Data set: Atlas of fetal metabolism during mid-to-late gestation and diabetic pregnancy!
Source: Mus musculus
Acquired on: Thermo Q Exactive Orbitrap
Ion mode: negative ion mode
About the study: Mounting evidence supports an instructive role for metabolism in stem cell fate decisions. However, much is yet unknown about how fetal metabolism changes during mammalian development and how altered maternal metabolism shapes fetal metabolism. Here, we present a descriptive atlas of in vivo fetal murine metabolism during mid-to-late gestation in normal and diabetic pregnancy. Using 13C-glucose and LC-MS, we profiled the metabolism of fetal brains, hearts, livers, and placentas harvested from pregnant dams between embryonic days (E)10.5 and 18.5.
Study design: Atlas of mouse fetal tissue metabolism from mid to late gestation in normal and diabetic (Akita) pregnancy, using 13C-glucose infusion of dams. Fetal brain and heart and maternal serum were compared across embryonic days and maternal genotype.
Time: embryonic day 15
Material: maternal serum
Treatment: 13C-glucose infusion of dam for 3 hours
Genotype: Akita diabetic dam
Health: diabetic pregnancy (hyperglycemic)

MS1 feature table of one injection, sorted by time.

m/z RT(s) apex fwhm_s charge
436.772 1012 6.7e5 33 -
414.764 1012 6.3e5 33 -
95.984 1016 2.7e6 46 -
336.816 1016 2.3e6 33 -
216.914 1016 2.1e6 40 -
260.905 1016 1.6e6 40 1
254.871 1016 9.1e5 36 -
116.944 1022 5.5e5 47 -
72.968 1026 9.8e6 30 -
100.984 1033 9.7e6 34 -
100.984 1063 4.0e6 58 -
94.991 1146 6.4e5 125 -
94.991 1185 6.4e5 53 -
188.938 1192 7.1e5 107 1
228.931 1192 6.2e5 93 -
116.958 1249 1.4e6 142 -
94.991 1256 6.8e5 36 -
94.991 1285 7.6e5 32 -
166.053 1288 9.8e5 236 -
166.053 1306 1.1e6 18 -
166.053 1323 1.1e6 17 -
94.991 1340 8.0e5 62 -
172.956 1371 8.5e5 57 -
94.979 1391 2.4e6 532 -
166.053 1401 1.9e6 81 -
166.053 1425 1.8e6 29 -
166.053 1447 1.8e6 18 -
166.053 1472 1.9e6 21 -
166.053 1602 2.5e6 137 -
